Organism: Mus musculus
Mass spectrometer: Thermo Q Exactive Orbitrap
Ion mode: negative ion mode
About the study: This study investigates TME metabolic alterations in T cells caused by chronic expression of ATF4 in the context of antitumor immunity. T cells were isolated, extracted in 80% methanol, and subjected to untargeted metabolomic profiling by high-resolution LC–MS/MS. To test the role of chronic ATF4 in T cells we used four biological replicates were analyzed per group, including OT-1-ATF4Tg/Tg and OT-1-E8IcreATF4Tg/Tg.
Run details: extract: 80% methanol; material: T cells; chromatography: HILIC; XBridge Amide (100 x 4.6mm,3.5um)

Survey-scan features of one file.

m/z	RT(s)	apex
157.198	698	4.0e5
156.786	698	2.9e5
114.980	698	1.0e5
157.006	698	9.3e4
97.977	698	7.8e4
168.991	698	5.7e4
356.941	698	5.5e4
508.886	698	5.4e4
492.855	698	4.1e4
232.920	698	3.3e4
120.017	698	2.0e4
130.051	699	3.8e5
157.043	699	2.5e5
127.001	699	1.0e5
172.986	699	8.2e4
171.006	699	7.1e4
207.089	699	3.3e4
94.972	699	3.1e4
299.004	699	2.8e4
130.082	701	1.9e5
141.192	701	1.4e5
156.976	701	1.2e5
532.924	701	9.5e4
490.914	701	8.6e4
181.072	701	7.8e4
166.975	701	6.4e4
89.030	701	6.0e4
630.904	701	4.2e4
130.077	701	4.1e4
92.035	703	4.2e5
294.960	703	3.6e5
392.937	703	1.7e5
278.929	703	1.1e5
131.084	703	1.1e5
197.048	703	4.8e4
445.053	703	4.7e4
180.038	703	4.6e4
155.083	703	4.2e4
88.937	704	1.9e5
516.951	704	1.7e5
196.983	704	1.0e5
89.015	704	9.1e4
265.075	704	6.2e4
116.203	704	5.5e4
214.949	704	4.7e4
115.941	704	4.4e4
163.080	704	3.8e4
119.171	704	2.4e4
82.030	704	1.9e4
140.997	706	3.0e5
426.022	706	3.0e5
376.964	706	2.9e5
89.113	706	2.7e5
130.243	706	1.8e5
458.967	706	1.6e5
82.003	706	1.3e5
89.047	706	1.3e5
269.005	706	1.2e5
598.954	706	1.0e5
184.986	706	1.0e5
262.955	706	1.0e5
154.062	706	6.4e4
115.940	706	4.4e4
582.981	708	3.3e5
508.964	708	1.7e5
426.962	708	1.4e5
344.959	708	1.0e5
606.942	708	9.7e4
568.986	708	9.7e4
306.981	708	8.6e4
378.956	708	8.2e4
524.937	708	7.9e4
224.978	708	7.6e4
448.004	708	7.5e4
680.961	708	7.3e4
227.005	708	6.1e4
259.022	708	5.7e4
86.025	708	4.7e4
141.054	708	4.1e4
442.993	709	3.8e5
664.985	709	2.2e5
590.968	709	2.2e5
232.010	709	8.7e4
688.948	709	8.1e4
351.007	709	7.8e4
89.029	709	7.1e4
119.037	709	6.5e4
388.984	709	6.5e4
524.995	711	1.5e5
650.015	711	1.3e5
169.012	711	1.1e5
141.031	711	9.9e4
296.952	711	8.8e4
770.953	711	8.3e4
146.983	711	7.9e4
178.973	713	7.2e4
470.987	713	4.7e4
129.019	714	8.8e4
305.041	716	2.0e5
82.003	716	2.0e5
568.011	716	1.6e5
836.983	716	1.5e5
97.026	716	6.8e4
170.044	718	1.9e5
210.038	718	1.7e5
141.051	718	1.1e5
606.999	718	5.4e4
89.034	718	5.3e4
141.046	719	9.4e4
140.986	721	1.4e5
246.074	721	1.4e5
623.985	721	1.1e5
201.038	721	5.8e4
131.085	721	5.3e4
130.104	721	5.1e4
156.028	723	2.3e5
672.972	723	1.9e5
651.013	723	5.7e4
331.000	723	5.3e4
141.003	724	3.9e5
532.983	724	1.0e5
732.019	724	8.0e4
220.083	724	6.8e4
223.044	724	6.3e4
140.992	726	2.3e5
709.982	726	1.4e5
184.023	726	1.1e5
89.029	726	8.4e4
185.043	726	7.3e4
694.008	727	1.4e5
705.989	727	1.2e5
627.979	727	1.1e5
512.986	727	8.8e4
198.038	727	7.1e4
132.094	727	7.0e4
731.015	729	3.2e5
211.059	729	1.5e5
746.990	729	1.4e5
213.075	729	1.2e5
169.012	729	1.2e5
446.982	729	1.0e5
226.028	729	9.2e4
658.978	729	8.7e4
222.982	729	7.6e4
89.028	731	1.8e5
200.972	731	1.3e5
222.674	731	1.3e5
493.994	731	1.1e5
698.504	731	1.1e5
844.971	731	1.1e5
563.014	731	9.7e4
89.047	731	8.7e4
817.014	731	8.3e4
304.469	731	7.8e4
858.017	731	5.8e4
120.067	731	5.3e4
553.011	732	3.8e5
533.991	732	2.7e5
282.975	732	2.0e5
754.979	732	1.8e5
364.979	732	1.6e5
142.996	732	1.4e5
182.013	732	1.0e5
669.480	732	9.0e4
586.975	732	8.3e4
221.067	732	6.7e4
530.007	732	6.5e4
897.505	732	6.5e4
206.005	732	6.1e4
223.029	734	3.9e5
141.028	734	3.9e5
305.037	734	2.8e5
813.020	734	2.4e5
658.002	734	2.3e5
223.035	734	2.1e5
448.004	734	6.8e4
223.369	736	3.5e5
444.985	736	2.5e5
140.667	736	2.5e5
305.581	736	2.4e5
130.093	736	1.7e5
809.528	736	1.3e5
130.243	736	1.2e5
386.993	736	9.7e4
387.825	736	9.5e4
762.967	736	8.3e4
458.099	736	7.2e4
269.212	736	6.9e4
470.094	736	5.5e4
180.088	737	3.7e5
82.003	737	2.4e5
499.039	737	1.9e5
223.110	737	1.7e5
213.094	737	1.6e5
735.008	737	1.3e5
581.044	737	1.3e5
569.007	737	1.3e5
362.081	737	7.7e4
141.842	737	7.6e4
850.031	739	2.1e5
130.082	739	1.9e5
657.501	739	1.8e5
608.991	739	1.4e5
305.167	739	1.1e5
680.961	739	9.6e4
617.000	739	9.3e4
97.027	739	8.4e4
614.989	739	7.9e4
141.038	741	2.8e5
756.045	741	2.6e5
696.993	741	1.0e5
184.023	741	8.5e4
386.225	741	8.1e4
222.670	742	2.7e5
210.000	742	2.6e5
304.462	742	1.8e5
862.010	742	1.4e5
701.026	742	1.1e5
89.114	742	8.4e4
554.016	742	7.9e4
727.022	744	4.1e5
768.026	744	4.0e5
305.005	744	3.9e5
294.094	744	3.2e5
455.013	744	3.1e5
604.015	744	3.0e5
157.012	744	2.6e5
780.006	744	2.3e5
387.052	744	2.3e5
537.016	744	2.2e5
428.022	744	2.1e5
768.528	744	1.7e5
280.078	744	1.6e5
376.097	744	1.3e5
690.998	744	1.3e5
292.002	744	1.2e5
717.020	744	1.1e5
304.881	744	1.1e5
471.009	744	1.1e5
850.533	744	1.0e5
776.013	744	9.6e4
635.994	744	8.2e4
791.986	744	7.8e4
417.037	746	4.1e5
698.002	746	3.6e5
61.228	746	3.5e5
591.025	746	3.0e5
264.016	746	2.7e5
809.026	746	2.7e5
635.017	746	2.0e5
61.227	746	1.9e5
619.022	746	1.7e5
70.340	746	1.7e5
674.040	746	1.6e5
645.520	746	1.6e5
526.987	746	1.5e5
76.258	746	1.5e5
739.503	746	1.3e5
155.033	746	1.3e5
141.044	746	1.3e5
756.548	746	1.1e5
123.056	746	1.0e5
663.048	746	9.9e4
70.339	746	9.1e4
528.984	746	8.6e4
79.452	746	8.4e4
96.758	746	8.4e4
79.451	746	8.1e4
139.645	746	7.6e4
141.030	747	2.8e5
838.050	747	2.5e5
575.496	747	1.9e5
668.979	747	1.4e5
715.545	747	1.3e5
223.107	747	1.2e5
140.986	747	1.1e5
750.986	747	1.0e5
254.034	747	1.0e5
305.164	747	8.1e4
304.963	747	6.0e4
305.041	749	3.8e5
222.098	749	1.5e5
387.047	749	1.4e5
305.047	749	1.3e5
797.550	749	1.3e5
780.509	749	1.1e5
241.217	749	1.0e5
305.170	749	7.9e4
72.009	749	5.7e4
604.517	750	1.6e5
534.493	750	1.3e5
778.997	750	1.1e5
223.059	750	8.7e4
141.108	750	7.1e4
705.990	750	7.0e4
129.019	752	6.2e4
87.020	754	1.1e5
326.111	754	6.2e4
89.015	754	5.8e4
328.984	755	3.4e5
130.092	755	1.9e5
426.961	755	9.4e4
253.093	755	6.7e4
260.976	755	6.0e4
320.971	755	5.5e4
119.017	757	3.9e5
122.022	757	3.5e5
181.072	757	8.7e4
166.984	757	7.5e4
183.077	757	7.5e4
253.217	757	7.4e4
508.964	757	7.3e4
60.018	757	7.2e4
149.065	757	6.5e4
220.083	757	5.9e4
240.992	757	4.3e4
146.983	757	4.3e4
246.981	759	3.9e5
368.977	759	1.0e5
450.980	759	6.3e4
262.955	759	6.2e4
227.005	759	6.1e4
289.033	759	5.2e4
130.082	760	1.7e5
196.994	760	7.0e4
516.951	760	2.8e4
91.031	760	2.5e4
172.958	762	1.6e5
208.934	762	1.3e5
154.062	762	1.2e5
283.029	762	7.7e4
116.067	762	7.3e4
269.212	762	6.4e4
173.004	762	5.7e4
130.957	762	5.6e4
232.979	762	5.5e4
204.971	762	5.2e4
112.004	762	3.6e4
116.038	762	2.6e4
502.964	762	2.0e4
88.937	764	1.4e5
631.958	764	1.1e5
129.933	764	9.9e4
89.048	764	9.0e4
123.028	764	6.1e4
299.006	764	5.1e4
156.997	764	4.2e4
115.942	764	3.5e4
169.062	764	3.4e4
365.032	764	2.9e4
306.077	764	2.1e4
184.023	764	1.7e4
549.952	765	3.2e5
89.022	765	2.3e5
609.962	765	1.3e5
422.087	765	4.0e4
207.089	765	3.6e4
116.929	765	3.3e4
713.962	765	3.3e4
181.091	765	2.8e4
401.016	765	2.5e4
295.140	765	1.8e4
184.986	767	8.6e4
102.056	767	5.0e4
112.052	767	3.8e4
691.968	767	3.6e4
119.031	767	3.3e4
143.023	767	2.5e4
222.937	767	1.9e4
78.959	769	2.4e5
60.020	769	2.8e4
132.057	769	2.3e4
211.072	769	1.6e4
142.022	771	7.4e4
252.992	771	4.2e4
218.006	771	2.1e4
289.115	772	1.5e5
318.512	772	4.9e4
100.985	772	3.2e4
232.082	772	1.6e4
130.092	774	1.9e5
89.034	774	6.2e4
130.072	774	3.5e4
118.076	774	2.7e4
76.012	774	2.1e4
120.038	776	2.1e5
130.082	776	2.0e5
143.108	776	3.1e4
88.012	776	2.3e4
190.108	776	2.2e4
104.043	776	2.2e4
293.176	776	2.1e4
89.022	777	2.0e5
130.243	777	1.9e5
89.001	777	9.7e4
129.019	777	9.6e4
116.067	777	6.4e4
156.998	777	4.2e4
115.059	777	3.9e4
319.044	777	3.2e4
